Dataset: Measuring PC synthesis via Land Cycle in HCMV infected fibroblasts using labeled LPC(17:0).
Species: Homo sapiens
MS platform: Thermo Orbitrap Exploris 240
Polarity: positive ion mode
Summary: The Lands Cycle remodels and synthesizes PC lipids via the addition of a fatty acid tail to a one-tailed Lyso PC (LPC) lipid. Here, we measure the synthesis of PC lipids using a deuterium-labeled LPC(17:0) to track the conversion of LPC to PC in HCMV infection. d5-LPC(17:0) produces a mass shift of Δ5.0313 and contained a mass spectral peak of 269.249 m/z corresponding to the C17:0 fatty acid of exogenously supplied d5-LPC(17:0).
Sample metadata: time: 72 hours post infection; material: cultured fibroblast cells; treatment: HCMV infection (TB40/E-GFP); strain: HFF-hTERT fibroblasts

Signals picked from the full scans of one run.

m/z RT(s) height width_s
619.491 1251 2.2e5 575
563.428 1253 4.1e5 574
647.522 1263 1.2e5 550
442.228 1273 3.1e5 448
564.432 1273 1.5e5 547
413.266 1274 6.8e5 583
306.277 1284 7.6e4 229
278.245 1292 1.4e5 280
474.071 1302 1.2e5 163
718.531 1307 7.6e4 14
435.322 1310 8.2e4 16
760.585 1311 4.5e5 3
732.554 1311 1.7e5 3
295.957 1311 1.4e5 37
310.009 1311 8.9e4 25
513.843 1311 7.1e4 4
520.333 1311 9.8e4 5
564.359 1312 1.1e5 4
445.233 1312 1.7e5 8
488.873 1313 7.5e4 13
608.386 1313 7.2e4 4
420.885 1314 8.8e4 15
624.848 1314 9.2e4 12
363.157 1315 1.1e5 250
692.835 1315 1.1e5 11
579.403 1315 7.6e4 19
497.382 1316 7.8e4 13
362.926 1316 1.5e5 14
760.823 1316 9.2e4 12
379.131 1316 9.1e4 16
838.839 1317 1.6e5 9
226.952 1318 4.1e5 14
770.851 1318 2.0e5 9
702.864 1318 2.7e5 11
566.889 1318 2.6e5 11
498.901 1318 2.5e5 13
634.876 1318 2.1e5 11
608.877 1319 1.0e5 13
906.826 1319 7.0e4 9
430.914 1319 4.5e5 13
